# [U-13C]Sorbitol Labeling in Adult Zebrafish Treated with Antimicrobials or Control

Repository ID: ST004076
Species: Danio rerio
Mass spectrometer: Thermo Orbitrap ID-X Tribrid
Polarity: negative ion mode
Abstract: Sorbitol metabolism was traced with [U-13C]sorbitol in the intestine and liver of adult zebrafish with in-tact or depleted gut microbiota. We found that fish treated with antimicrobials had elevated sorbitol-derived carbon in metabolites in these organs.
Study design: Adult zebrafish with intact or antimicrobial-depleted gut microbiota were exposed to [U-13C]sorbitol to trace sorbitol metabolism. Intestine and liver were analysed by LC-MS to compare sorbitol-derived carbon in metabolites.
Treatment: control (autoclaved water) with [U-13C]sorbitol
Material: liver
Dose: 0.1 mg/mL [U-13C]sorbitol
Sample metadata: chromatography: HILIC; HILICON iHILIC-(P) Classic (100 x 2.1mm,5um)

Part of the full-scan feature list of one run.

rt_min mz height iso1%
1.34 912.571 1.1e4 -
1.34 257.175 6.3e3 -
1.34 269.212 6.1e3 -
1.34 830.592 6.0e3 -
1.34 529.321 3.9e3 -
1.34 877.580 3.6e3 -
1.34 723.478 3.3e3 -
1.35 838.560 9.2e4 48
1.35 786.508 7.1e4 49
1.35 842.591 4.8e4 49
1.35 862.560 3.8e4 50
1.35 746.513 2.9e4 60
1.35 776.524 2.6e4 -
1.35 814.539 1.6e4 46
1.35 555.273 1.4e4 35
1.35 820.514 1.3e4 -
1.35 742.540 1.2e4 43
1.35 832.608 7.1e3 50
1.35 918.621 6.6e3 53
1.35 850.597 5.8e3 58
1.35 96.066 5.6e3 -
1.35 739.510 5.2e3 -
1.35 802.561 4.9e3 -
1.35 295.155 4.4e3 -
1.35 828.576 3.7e3 -
1.35 720.498 3.5e3 -
1.35 225.186 3.4e3 -
1.36 760.493 1.5e4 -
1.36 307.155 1.2e4 -
1.36 905.518 1.2e4 50
1.36 804.577 8.9e3 -
1.36 294.189 7.8e3 -
1.36 717.527 6.7e3 37
1.36 750.508 6.6e3 73
1.36 223.134 6.5e3 -
1.36 851.563 5.3e3 82
1.36 745.559 3.7e3 -
1.36 736.493 5.3e4 44
1.36 911.564 1.9e4 -
1.36 73.294 9.0e3 -
